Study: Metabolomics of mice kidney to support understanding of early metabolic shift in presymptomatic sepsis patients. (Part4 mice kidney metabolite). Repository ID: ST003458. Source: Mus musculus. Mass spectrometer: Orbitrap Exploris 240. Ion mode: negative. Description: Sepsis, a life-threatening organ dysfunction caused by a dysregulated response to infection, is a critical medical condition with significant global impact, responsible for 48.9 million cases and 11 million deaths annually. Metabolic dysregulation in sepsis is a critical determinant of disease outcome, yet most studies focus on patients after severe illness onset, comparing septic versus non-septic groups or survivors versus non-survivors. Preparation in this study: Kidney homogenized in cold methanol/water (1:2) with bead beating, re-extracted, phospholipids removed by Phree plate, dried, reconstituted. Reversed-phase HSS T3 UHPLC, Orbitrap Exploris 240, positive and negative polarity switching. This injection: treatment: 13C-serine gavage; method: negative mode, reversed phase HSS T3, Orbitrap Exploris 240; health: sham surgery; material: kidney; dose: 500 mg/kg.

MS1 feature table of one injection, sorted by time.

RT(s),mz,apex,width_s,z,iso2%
634,469.284,1.1e5,4,-,-
636,230.869,4.9e4,13,-,-
636,426.829,4.6e4,144,-,-
638,223.901,1.1e5,15,-,-
638,604.792,5.1e4,151,-,-
638,216.883,4.4e4,38,-,-
638,654.806,4.3e4,72,-,-
639,426.103,8.2e4,4,-,-
639,428.101,4.9e4,5,-,-
640,436.132,7.5e4,8,-,-
642,513.310,5.9e4,5,-,-
642,292.883,5.3e4,224,-,-
644,325.907,4.2e4,11,-,-
645,223.901,1.1e5,12,-,-
645,102.942,5.4e4,137,-,-
645,322.888,4.3e4,7,-,-
646,573.788,4.9e4,226,-,-
647,321.211,7.1e4,5,-,-
647,309.857,4.5e4,8,-,-
647,257.919,4.4e4,45,-,-
648,372.901,5.3e4,32,-,-
653,219.951,1.1e5,16,-,-
653,294.869,4.4e4,109,-,-
654,738.767,4.9e4,52,-,-
655,182.902,4.5e4,92,-,-
657,201.859,8.7e4,4,-,-
657,176.875,6.9e4,6,-,-
657,115.903,5.4e4,13,-,-
657,230.869,5.3e4,14,-,-
657,425.170,5.0e4,23,-,-
658,102.949,3.2e5,140,-,-
658,527.808,4.3e4,78,-,-
660,486.787,5.0e4,46,-,-
661,175.962,5.1e4,17,-,-
661,271.893,4.5e4,58,-,-
663,271.228,5.0e4,5,-,-
663,524.775,4.2e4,53,-,-
663,304.915,5.9e4,25,-,-
664,119.908,3.1e5,11,-,-
664,305.870,4.2e4,87,-,-
